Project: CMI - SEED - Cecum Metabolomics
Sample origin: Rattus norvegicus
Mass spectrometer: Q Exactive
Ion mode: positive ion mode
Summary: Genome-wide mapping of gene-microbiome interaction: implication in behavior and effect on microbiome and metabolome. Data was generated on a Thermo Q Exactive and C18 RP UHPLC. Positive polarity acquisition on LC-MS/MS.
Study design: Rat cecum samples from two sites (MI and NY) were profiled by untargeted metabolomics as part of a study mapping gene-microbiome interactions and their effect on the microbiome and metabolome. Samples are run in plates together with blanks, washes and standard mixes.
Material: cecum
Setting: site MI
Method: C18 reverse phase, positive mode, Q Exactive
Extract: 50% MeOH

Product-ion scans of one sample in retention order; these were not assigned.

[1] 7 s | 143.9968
| m/z | rel. int. |
|---|---|
| 56.9652 | 19 |
| 62.9295 | 18 |
| 71.9522 | 13 |
| 78.9974 | 12 |
| 83.9299 | 20 |
| 84.9377 | 12 |
| 84.9598 | 999 |
| 97.0076 | 121 |
| 102.0129 | 19 |
| 102.9482 | 38 |
| 102.9703 | 174 |
| 103.9556 | 12 |
| 104.0089 | 12 |
| 119.9509 | 13 |
| 120.0235 | 320 |
| 120.9808 | 44 |
| 121.0269 | 11 |
| 121.9661 | 131 |
| 122.0192 | 326 |
| 125.9641 | 22 |
| 138.9915 | 13 |

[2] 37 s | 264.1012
| m/z | rel. int. |
|---|---|
| 55.0547 | 40 |
| 62.0584 | 37 |
| 165.1019 | 46 |
| 182.1287 | 999 |
| 264.1003 | 339 |

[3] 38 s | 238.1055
| m/z | rel. int. |
|---|---|
| 58.0656 | 62 |
| 72.0811 | 27 |
| 75.0319 | 25 |
| 83.0941 | 32 |
| 84.0810 | 34 |
| 178.0854 | 35 |
| 192.1021 | 38 |
| 216.7711 | 28 |
| 238.1052 | 999 |

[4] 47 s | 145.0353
| m/z | rel. int. |
|---|---|
| 56.9106 | 11 |
| 62.9294 | 68 |
| 72.0811 | 25 |
| 78.9972 | 16 |
| 84.9597 | 229 |
| 86.0965 | 23 |
| 90.8677 | 13 |
| 94.0376 | 14 |
| 97.0077 | 68 |
| 102.9700 | 25 |
| 103.9557 | 24 |
| 104.0084 | 33 |
| 121.9660 | 248 |
| 122.0191 | 999 |
| 125.0309 | 15 |
| 126.9552 | 18 |

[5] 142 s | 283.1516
| m/z | rel. int. |
|---|---|
| 54.0133 | 73 |
| 79.0631 | 69 |
| 86.0965 | 77 |
| 135.9135 | 71 |
| 162.8079 | 69 |
| 171.1019 | 78 |
| 192.1892 | 72 |
| 233.0338 | 86 |
| 283.1523 | 999 |

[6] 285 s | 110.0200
| m/z | rel. int. |
|---|---|
| 55.0548 | 11 |
| 65.0388 | 10 |
| 67.0546 | 109 |
| 69.0449 | 19 |
| 72.9374 | 37 |
| 77.9988 | 124 |
| 81.0700 | 46 |
| 83.0604 | 14 |
| 87.0041 | 999 |
| 88.0045 | 10 |
| 90.9478 | 38 |
| 96.0093 | 76 |
| 97.0100 | 11 |

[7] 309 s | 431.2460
| m/z | rel. int. |
|---|---|
| 52.0503 | 469 |
| 81.0698 | 718 |
| 95.0861 | 714 |
| 109.9321 | 546 |
| 121.1012 | 761 |
| 384.0060 | 673 |
| 401.4165 | 866 |
| 413.2663 | 781 |
| 413.3112 | 930 |
| 414.2984 | 999 |

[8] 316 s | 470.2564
| m/z | rel. int. |
|---|---|
| 395.8587 | 69 |
| 429.2305 | 290 |
| 447.2420 | 999 |
| 448.2451 | 269 |

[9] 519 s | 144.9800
| m/z | rel. int. |
|---|---|
| 62.9294 | 185 |
| 103.9555 | 134 |
| 121.9661 | 999 |
| 122.9700 | 15 |
| 144.9821 | 38 |

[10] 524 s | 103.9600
| m/z | rel. int. |
|---|---|
| 58.0656 | 347 |
| 61.0399 | 96 |
| 62.9295 | 999 |
| 87.0183 | 73 |

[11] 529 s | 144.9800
| m/z | rel. int. |
|---|---|
| 62.9294 | 194 |
| 103.9555 | 136 |
| 121.9661 | 999 |
| 122.9706 | 14 |
| 144.9823 | 43 |

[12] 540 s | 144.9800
| m/z | rel. int. |
|---|---|
| 62.9294 | 211 |
| 103.9555 | 142 |
| 120.9650 | 24 |
| 121.9660 | 999 |
| 122.9698 | 11 |
| 144.9819 | 47 |

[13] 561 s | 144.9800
| m/z | rel. int. |
|---|---|
| 62.9294 | 190 |
| 103.9555 | 123 |
| 120.9650 | 12 |
| 121.9661 | 999 |
| 144.9820 | 48 |

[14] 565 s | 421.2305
| m/z | rel. int. |
|---|---|
| 57.0704 | 385 |
| 67.0561 | 50 |
| 69.1018 | 50 |
| 193.0533 | 52 |
| 253.0422 | 999 |
| 309.1041 | 418 |
| 365.1647 | 83 |

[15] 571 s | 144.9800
| m/z | rel. int. |
|---|---|
| 62.9294 | 189 |
| 103.9556 | 123 |
| 120.9650 | 22 |
| 121.9661 | 999 |
| 144.9823 | 44 |

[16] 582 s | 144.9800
| m/z | rel. int. |
|---|---|
| 62.9294 | 172 |
| 103.9555 | 125 |
| 120.9649 | 33 |
| 121.9661 | 999 |
| 144.9823 | 41 |

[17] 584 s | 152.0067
| m/z | rel. int. |
|---|---|
| 68.0500 | 134 |
| 88.0042 | 999 |
| 89.0018 | 187 |
| 97.0096 | 548 |

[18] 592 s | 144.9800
| m/z | rel. int. |
|---|---|
| 62.9294 | 191 |
| 103.9554 | 130 |
| 121.9661 | 999 |
| 144.9823 | 54 |

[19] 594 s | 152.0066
| m/z | rel. int. |
|---|---|
| 88.0043 | 999 |
| 97.0097 | 189 |
| 115.9641 | 192 |
| 133.9753 | 115 |

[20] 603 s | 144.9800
| m/z | rel. int. |
|---|---|
| 62.9294 | 181 |
| 103.9557 | 114 |
| 121.9661 | 999 |
| 144.9823 | 51 |

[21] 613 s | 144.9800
| m/z | rel. int. |
|---|---|
| 62.9294 | 178 |
| 103.9555 | 123 |
| 120.9654 | 11 |
| 121.9661 | 999 |
| 144.9825 | 51 |

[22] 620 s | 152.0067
| m/z | rel. int. |
|---|---|
| 57.9030 | 142 |
| 68.0499 | 188 |
| 88.0045 | 999 |
| 97.0096 | 337 |

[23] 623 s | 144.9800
| m/z | rel. int. |
|---|---|
| 62.9294 | 201 |
| 103.9554 | 149 |
| 121.9661 | 999 |
| 144.9824 | 56 |

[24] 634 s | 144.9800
| m/z | rel. int. |
|---|---|
| 62.9295 | 187 |
| 103.9555 | 116 |
| 120.9650 | 12 |
| 121.9661 | 999 |
| 144.9819 | 42 |

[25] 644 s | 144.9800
| m/z | rel. int. |
|---|---|
| 62.9294 | 201 |
| 103.9556 | 112 |
| 121.9661 | 999 |
| 122.9697 | 14 |
| 144.9820 | 24 |

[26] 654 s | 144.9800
| m/z | rel. int. |
|---|---|
| 62.9294 | 175 |
| 103.9556 | 115 |
| 121.9661 | 999 |
| 144.9821 | 39 |

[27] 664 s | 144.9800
| m/z | rel. int. |
|---|---|
| 62.9294 | 196 |
| 103.9555 | 110 |
| 121.9660 | 999 |
| 144.9822 | 64 |

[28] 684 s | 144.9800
| m/z | rel. int. |
|---|---|
| 62.9294 | 224 |
| 65.9386 | 10 |
| 103.9555 | 127 |
| 121.9661 | 999 |
| 144.9824 | 46 |
